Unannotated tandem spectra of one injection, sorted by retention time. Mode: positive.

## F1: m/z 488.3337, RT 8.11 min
peak_mz   Relative
85.095    5
89.061    6
133.085   14
155.104   3
177.115   8
221.133   3
319.042   4
341.345   3
424.309   3
488.334   100

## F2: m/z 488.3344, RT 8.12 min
peak_mz   Relative
89.062    11
133.088   3
144.080   3
155.093   4
177.117   3
221.141   5
351.192   4
477.352   3
485.353   3
488.333   100

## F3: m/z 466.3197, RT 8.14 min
peak_mz   Relative
80.938    5
89.059    27
99.113    5
102.073   6
219.171   6
221.142   10
244.892   5
340.711   6
439.800   8
466.323   100

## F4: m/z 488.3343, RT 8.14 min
peak_mz   Relative
80.054    2
89.061    6
133.087   3
155.098   3
177.112   4
188.109   2
199.126   2
452.963   2
485.255   3
488.334   100

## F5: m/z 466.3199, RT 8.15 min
peak_mz   Relative
89.058    6
177.117   8
203.026   4
209.131   5
243.150   6
293.208   7
299.103   4
306.942   4
421.179   4
466.319   100

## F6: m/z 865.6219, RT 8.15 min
peak_mz   Relative
89.059    5
184.072   2
184.892   3
215.142   3
241.092   3
253.906   3
364.948   3
477.044   3
557.048   4
865.622   100

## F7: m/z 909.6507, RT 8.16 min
peak_mz   Relative
99.075    3
133.976   4
251.080   3
337.013   4
453.129   3
666.362   5
675.468   3
907.178   3
907.671   5
909.647   100

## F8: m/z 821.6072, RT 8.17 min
peak_mz   Relative
181.123   3
184.884   3
237.165   3
245.017   3
552.876   3
561.319   5
580.170   3
668.587   3
779.028   3
821.596   100

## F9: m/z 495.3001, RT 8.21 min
peak_mz   Relative
89.063    7
220.965   8
248.903   10
299.125   5
310.311   5
378.312   6
460.197   5
493.157   5
493.375   6
495.302   100

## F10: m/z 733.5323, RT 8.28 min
peak_mz   Relative
89.057    4
217.101   6
288.170   5
488.835   6
661.389   5
729.616   5
730.605   6
731.469   7
731.577   6
733.541   100

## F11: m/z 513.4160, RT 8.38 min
peak_mz   Relative
181.162   5
184.888   4
195.037   7
252.126   4
252.953   7
389.157   5
412.024   4
425.318   4
482.809   5
513.413   100

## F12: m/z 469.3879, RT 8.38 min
peak_mz   Relative
151.074   8
159.099   6
326.306   8
363.788   4
371.795   5
384.732   6
453.402   8
467.368   6
469.390   100

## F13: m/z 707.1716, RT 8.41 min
peak_mz   Relative
168.057   8
184.894   8
209.997   7
287.004   7
299.070   8
357.071   7
372.046   9
372.100   10
430.947   7
707.169   100

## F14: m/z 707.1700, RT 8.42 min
peak_mz   Relative
233.177   3
249.110   3
281.050   3
299.087   3
301.066   4
355.071   4
372.105   4
374.106   3
447.115   4
707.169   100

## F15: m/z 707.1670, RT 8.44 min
peak_mz   Relative
173.044   5
197.080   5
242.841   5
267.007   5
285.036   9
286.011   5
357.064   13
610.832   4
650.640   5
707.166   100

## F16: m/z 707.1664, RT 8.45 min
peak_mz   Relative
132.986   7
162.904   8
167.106   9
194.957   6
223.035   6
371.063   8
371.108   6
517.355   6
689.539   8
707.173   100

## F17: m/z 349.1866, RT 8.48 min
peak_mz   Relative
151.098   8
183.086   5
184.893   6
221.230   6
293.094   4
329.294   5
349.184   100

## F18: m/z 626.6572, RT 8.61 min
peak_mz   Relative
190.900   6
288.931   5
290.824   5
290.931   6
456.988   6
476.993   11
541.010   17
559.020   6
623.035   100
624.034   36

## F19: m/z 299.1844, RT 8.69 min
peak_mz   Relative
113.099   8
184.877   6
202.133   8
251.231   6
252.876   6
254.912   6
270.091   6
279.214   10
297.243   6
299.185   100

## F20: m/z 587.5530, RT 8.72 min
peak_mz   Relative
80.947    7
95.081    4
101.096   5
162.910   4
179.067   6
184.888   10
210.117   6
313.257   6
503.604   5
587.550   100

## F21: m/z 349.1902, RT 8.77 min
peak_mz   Relative
236.912   64
345.139   61
347.182   82
347.212   100

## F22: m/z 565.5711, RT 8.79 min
peak_mz   Relative
281.296   9
282.281   44
283.282   5
299.307   12
309.323   12
310.311   66
311.320   14
327.341   14
563.405   4
565.569   100

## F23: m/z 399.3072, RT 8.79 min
peak_mz   Relative
115.963   19
159.972   8
186.962   11
264.129   9
267.779   8
268.984   9
373.180   8
380.213   7
397.255   7
399.311   100

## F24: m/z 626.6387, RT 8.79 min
peak_mz   Relative
190.900   13
245.937   9
247.933   8
285.955   8
287.944   12
559.014   10
622.024   11
623.033   100
624.033   35
625.033   7

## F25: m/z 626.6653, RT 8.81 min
peak_mz   Relative
190.901   7
248.913   10
270.945   7
287.947   13
351.961   8
456.994   7
477.999   7
540.996   7
623.030   100
624.032   41

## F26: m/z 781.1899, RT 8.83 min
peak_mz   Relative
123.081   7
207.043   6
225.044   6
277.106   7
301.063   8
322.995   11
447.117   11
464.699   7
714.494   7
781.179   100

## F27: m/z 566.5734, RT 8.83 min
peak_mz   Relative
281.301   17
282.280   47
283.287   22
284.303   6
299.314   17
309.326   15
310.314   100
311.314   19
327.337   21
566.569   29

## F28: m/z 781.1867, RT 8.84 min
peak_mz   Relative
83.084    4
355.090   4
357.087   5
361.021   5
371.098   10
373.095   7
444.762   4
448.293   4
778.905   4
781.183   100

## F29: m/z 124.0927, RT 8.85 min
peak_mz   Relative
83.061    92
116.972   56
120.965   100

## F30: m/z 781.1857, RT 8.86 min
peak_mz   Relative
130.098   8
224.067   7
281.154   7
285.009   8
302.072   10
371.097   14
372.102   14
445.314   8
453.030   8
781.183   100

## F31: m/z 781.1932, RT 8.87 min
peak_mz   Relative
101.058   7
117.089   7
151.043   7
187.085   8
233.177   6
359.030   12
360.039   11
369.017   7
374.106   7
781.183   100

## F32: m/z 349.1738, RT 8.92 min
peak_mz   Relative
242.845   72
245.248   96
285.094   92
310.346   100

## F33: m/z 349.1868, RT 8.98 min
peak_mz   Relative
186.116   5
349.185   100

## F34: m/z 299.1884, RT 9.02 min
peak_mz   Relative
81.067    68
184.903   100
192.125   64
197.116   71
212.919   75
226.105   57
238.043   82
252.188   68
283.278   64
297.308   89

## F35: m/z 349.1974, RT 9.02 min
peak_mz   Relative
80.954    25
138.052   37
180.869   39
181.081   56
187.106   28
245.111   22
249.102   32
330.144   32
346.995   37
347.166   100

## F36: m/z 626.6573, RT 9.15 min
peak_mz   Relative
190.904   13
242.941   7
243.950   9
247.922   6
353.959   6
541.014   7
559.015   10
623.028   100
624.031   38
625.039   9

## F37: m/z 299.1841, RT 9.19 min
peak_mz   Relative
173.020   7
213.979   5
249.855   5
252.112   7
253.180   7
254.166   4
254.918   4
256.158   5
283.164   4
299.182   100

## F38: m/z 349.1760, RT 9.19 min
peak_mz   Relative
240.079   71
263.167   100
325.927   86
329.997   57
347.172   93

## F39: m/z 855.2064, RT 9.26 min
peak_mz   Relative
147.062   9
167.063   10
225.047   7
281.055   9
299.066   7
355.073   9
371.100   8
447.120   11
851.392   7
855.208   100

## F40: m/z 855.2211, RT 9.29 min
peak_mz   Relative
223.033   10
299.060   14
357.078   10
371.097   10
371.116   12
372.091   11
373.097   14
379.180   10
446.113   12
855.210   100

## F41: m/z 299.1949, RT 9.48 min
peak_mz   Relative
83.082    38
90.975    100
129.992   44
133.088   70
164.125   54
174.097   40
182.894   46
257.130   52
293.923   44
297.205   70

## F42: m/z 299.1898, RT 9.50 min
peak_mz   Relative
83.089    70
89.057    54
170.113   92
185.888   62
194.868   51
246.157   62
253.182   100

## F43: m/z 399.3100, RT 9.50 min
peak_mz   Relative
115.967   13
131.986   7
148.963   8
179.060   7
230.982   8
369.007   13
379.001   11
397.192   9
397.300   8
399.310   100

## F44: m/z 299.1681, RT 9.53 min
peak_mz   Relative
162.051   28
172.070   18
184.886   100
185.890   18
203.100   22
207.022   29
238.111   26
279.038   21
297.120   23

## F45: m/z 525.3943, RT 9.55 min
peak_mz   Relative
190.864   11
190.901   100
191.903   11
208.910   12
210.916   8
217.080   6
300.003   6
356.061   7
483.060   6
525.387   42

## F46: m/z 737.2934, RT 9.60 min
peak_mz   Relative
80.948    6
190.895   7
354.751   5
452.976   5
457.255   10
569.383   100
570.389   47
571.393   8
588.427   5
690.990   5

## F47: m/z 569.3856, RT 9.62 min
peak_mz   Relative
139.039   6
161.017   7
173.077   14
249.007   6
285.126   6
373.902   7
524.910   6
528.144   7
566.568   19
569.381   100

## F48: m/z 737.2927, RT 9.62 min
peak_mz   Relative
173.071   6
355.987   10
358.815   9
359.835   7
422.089   6
569.379   100
570.393   41
571.396   24
574.029   7
575.237   6

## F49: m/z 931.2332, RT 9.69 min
peak_mz   Relative
184.887   8
227.002   7
236.953   8
285.008   7
374.081   8
762.092   9
886.772   7
928.197   8
929.226   100
929.331   7

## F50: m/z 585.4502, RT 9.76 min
peak_mz   Relative
80.948    5
190.901   7
322.033   5
352.107   7
355.007   6
417.769   5
551.942   6
563.017   6
583.430   5
585.452   100

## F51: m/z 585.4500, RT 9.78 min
peak_mz   Relative
90.977    4
142.952   2
165.166   2
289.942   3
357.023   3
412.773   3
415.068   2
452.486   3
583.273   4
585.448   100

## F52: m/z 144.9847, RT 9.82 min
peak_mz   Relative
117.988   6
121.966   100
122.964   4
127.947   5
131.960   30
144.983   23

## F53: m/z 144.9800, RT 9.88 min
peak_mz   Relative
114.957   9
121.967   100
123.967   18
131.962   20
135.966   5
144.982   52

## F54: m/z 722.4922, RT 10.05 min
peak_mz   Relative
327.074   7
440.208   6
495.264   8
551.340   6
552.332   9
607.386   10
663.455   11
664.446   5
685.435   100
686.438   29

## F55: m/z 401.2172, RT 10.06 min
peak_mz   Relative
129.051   10
280.080   14
331.001   9
352.675   17
353.673   21
354.180   14
372.019   9
380.935   10
398.010   10
399.310   100

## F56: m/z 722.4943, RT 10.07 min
peak_mz   Relative
439.203   8
440.208   4
495.265   7
551.328   10
552.333   5
607.402   6
663.456   17
664.472   7
685.436   100
686.442   29

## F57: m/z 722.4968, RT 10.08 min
peak_mz   Relative
439.200   5
495.264   6
551.328   5
607.393   7
663.449   19
664.459   7
685.436   100
686.439   27

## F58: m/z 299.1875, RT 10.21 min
peak_mz   Relative
90.975    6
154.993   3
221.147   5
231.058   3
253.177   3
254.185   4
258.023   4
260.008   7
283.176   11
299.183   100

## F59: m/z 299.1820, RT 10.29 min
peak_mz   Relative
85.998    5
161.992   6
163.120   8
181.101   6
253.179   6
253.193   8
258.885   5
260.085   9
283.176   6
299.184   100

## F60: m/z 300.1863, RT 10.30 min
peak_mz   Relative
80.946    53
115.060   35
178.924   33
184.891   55
198.113   60
233.007   47
252.859   36
253.167   44
263.088   35
300.186   100

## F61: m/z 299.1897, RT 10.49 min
peak_mz   Relative
192.034   47
200.202   35
214.083   42
239.223   40
253.179   100
283.100   46
295.917   28
